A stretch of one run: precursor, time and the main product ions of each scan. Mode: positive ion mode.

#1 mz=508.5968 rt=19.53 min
237.136=45
471.398=108
472.410=75
475.400=40
476.408=27
489.414=999
489.479=42
490.417=485
491.415=254
492.416=54

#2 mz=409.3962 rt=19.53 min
95.084=214
107.085=97
109.101=314
121.101=147
123.116=206
135.116=206
137.133=179
149.132=408
163.147=292
177.164=102
189.163=184
191.180=999
192.183=123
203.180=285
205.195=341
217.196=361
219.212=296
407.364=174

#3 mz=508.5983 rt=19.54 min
471.399=72
472.412=61
489.416=999
490.418=595
491.418=156
492.420=76

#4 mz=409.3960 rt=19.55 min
95.086=265
109.101=408
121.101=122
123.116=307
135.117=270
137.133=225
149.133=499
163.148=398
177.164=125
189.164=155
191.180=999
192.183=185
203.180=317
205.196=419
217.196=353
219.210=430
271.240=137
407.366=231

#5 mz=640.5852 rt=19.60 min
95.085=95
109.101=186
121.101=70
135.117=97
137.132=101
149.132=165
161.132=121
163.149=115
177.162=63
179.144=130
191.180=376
203.179=157
205.197=253
217.196=98
219.208=88
301.288=171
409.383=999
410.385=377

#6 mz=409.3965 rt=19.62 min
95.085=223
107.085=107
109.100=358
121.101=160
123.117=261
135.117=262
137.132=195
149.133=445
163.148=371
177.163=90
189.163=136
191.180=999
192.183=150
203.180=244
205.196=371
217.195=263
219.210=417
407.367=104

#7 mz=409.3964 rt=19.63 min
95.086=238
107.085=102
109.101=309
121.100=156
123.117=215
135.116=251
137.132=180
149.132=551
163.147=385
189.165=126
191.180=999
192.183=172
203.179=218
205.195=399
217.195=341
219.212=400
271.243=100
407.367=116

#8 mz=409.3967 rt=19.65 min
81.070=91
95.085=222
107.085=123
109.101=359
121.100=150
123.117=246
135.117=225
137.132=149
149.132=513
163.148=387
189.163=161
191.180=999
192.183=161
203.180=277
205.195=405
217.196=324
219.211=393
407.366=109

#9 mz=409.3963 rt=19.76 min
95.085=185
107.085=108
109.100=293
121.101=143
123.117=225
135.117=207
137.133=138
147.118=79
149.132=493
163.148=348
189.165=121
191.180=999
192.183=157
203.181=247
205.196=357
217.196=311
219.211=420
407.365=127

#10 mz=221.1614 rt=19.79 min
79.053=149
91.055=63
105.069=275
107.049=129
119.086=129
133.065=999
133.102=97
134.070=74
135.081=73
147.081=330
151.075=85
161.094=105
161.132=74
165.092=228
175.151=543
176.147=76
203.143=429
203.172=82

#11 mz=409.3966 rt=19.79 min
95.085=226
107.085=96
109.100=338
121.101=142
123.116=223
135.117=204
137.133=152
149.133=457
163.148=398
189.165=159
191.180=999
192.182=149
203.181=249
205.196=266
217.196=399
219.212=433
220.215=89
407.367=209

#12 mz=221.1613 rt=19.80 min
91.053=105
95.086=111
105.069=406
107.052=123
119.048=75
119.085=264
133.066=999
133.100=257
134.067=83
135.116=243
147.080=293
148.082=110
151.080=118
165.093=112
175.150=515
185.134=68
203.144=691
204.146=106

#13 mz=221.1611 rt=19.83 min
91.054=96
95.084=65
105.069=244
107.049=127
119.049=69
119.085=313
133.066=999
133.100=153
134.069=65
135.116=216
147.080=423
151.074=99
161.096=70
161.133=70
165.093=113
175.148=456
203.144=698
204.148=70

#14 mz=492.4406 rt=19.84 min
171.020=27
223.119=29
239.112=24
457.389=81
458.391=50
474.414=36
475.399=999
476.400=469
477.404=151
490.416=20

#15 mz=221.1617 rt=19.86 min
91.054=105
95.084=60
105.069=201
107.049=107
119.049=64
119.084=255
133.065=999
133.100=156
134.068=62
135.117=177
147.080=502
151.075=166
161.096=89
165.091=131
175.148=516
176.152=61
203.143=732
204.147=89

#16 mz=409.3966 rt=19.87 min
81.070=84
95.085=211
107.085=115
109.101=326
121.101=134
123.116=232
135.116=238
137.132=171
149.133=512
163.148=466
189.164=136
191.180=999
192.183=168
203.180=223
205.196=286
217.195=292
219.211=500
220.215=93

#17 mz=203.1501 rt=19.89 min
91.052=44
105.067=134
107.048=270
109.100=50
119.082=50
120.096=31
133.064=999
134.072=157
135.078=44
143.090=50
147.083=301
147.112=83
157.100=49
159.117=51
161.097=135
164.113=32
175.144=66
176.149=81

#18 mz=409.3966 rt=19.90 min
95.085=228
107.085=103
109.101=308
121.100=134
123.116=260
135.117=218
137.133=175
149.133=484
163.148=501
177.165=84
189.163=154
191.180=999
192.183=133
203.179=202
205.195=268
217.196=312
219.211=495
220.214=105

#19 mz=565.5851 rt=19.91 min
281.295=624
282.280=585
283.284=105
299.307=999
300.308=248
300.347=26
309.327=494
310.311=560
311.320=82
327.338=947
328.343=216
529.414=22
547.440=174
547.561=27
548.442=99
549.444=41

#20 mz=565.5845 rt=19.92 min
281.295=578
282.280=564
283.284=102
299.307=999
300.308=255
301.312=25
309.326=553
310.313=500
311.311=117
327.337=929
328.340=170
329.344=26
547.438=125
547.557=28
548.444=72
548.551=21

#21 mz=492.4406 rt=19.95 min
171.016=35
239.118=31
457.389=85
458.387=41
474.414=36
475.400=999
475.484=25
476.401=491
477.398=150
490.420=48

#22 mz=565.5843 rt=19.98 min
281.304=285
281.349=16
282.291=301
283.292=48
299.316=503
300.318=87
309.337=255
310.322=275
311.324=48
327.348=446
328.351=93
547.458=43
547.574=18
548.457=24
549.452=15
565.584=999

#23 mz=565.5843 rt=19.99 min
281.305=243
282.289=251
283.292=30
299.316=439
300.318=85
301.322=10
309.337=249
310.322=228
311.324=44
327.347=406
328.352=92
547.457=49
547.576=12
548.455=24
565.585=999

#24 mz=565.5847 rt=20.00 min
281.304=231
282.289=236
283.289=45
299.316=431
300.319=64
309.337=214
310.322=229
311.325=35
327.348=377
328.351=79
547.456=51
547.579=18
548.455=20
549.452=11
565.584=999

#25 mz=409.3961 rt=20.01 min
95.088=178
107.088=108
109.104=350
121.105=139
123.121=231
135.121=194
137.137=208
149.137=462
163.154=352
189.171=208
191.185=999
192.189=158
203.186=282
205.203=337
217.202=335
219.218=359
407.378=145
409.396=957

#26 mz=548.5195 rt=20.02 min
107.052=394
108.056=31
121.069=25
149.065=999
150.067=94
163.118=99
167.076=943
168.080=96
205.130=69
219.182=29
419.366=796
420.367=248
421.371=40
475.428=491
476.435=203
477.431=31

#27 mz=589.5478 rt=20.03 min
102.090=135
107.050=186
119.088=119
121.107=159
123.126=199
133.107=222
149.069=324
167.073=267
175.156=133
191.184=235
257.254=107
407.380=201
419.362=155
423.367=197
424.385=110
425.379=132
475.428=138
587.569=999

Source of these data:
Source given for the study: eudicotyledons
MS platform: Maxis II q-TOF
Study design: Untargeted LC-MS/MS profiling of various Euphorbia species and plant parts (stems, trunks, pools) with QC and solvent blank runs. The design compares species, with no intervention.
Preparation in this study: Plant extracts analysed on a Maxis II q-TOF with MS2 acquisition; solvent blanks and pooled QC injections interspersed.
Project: Various plant parts
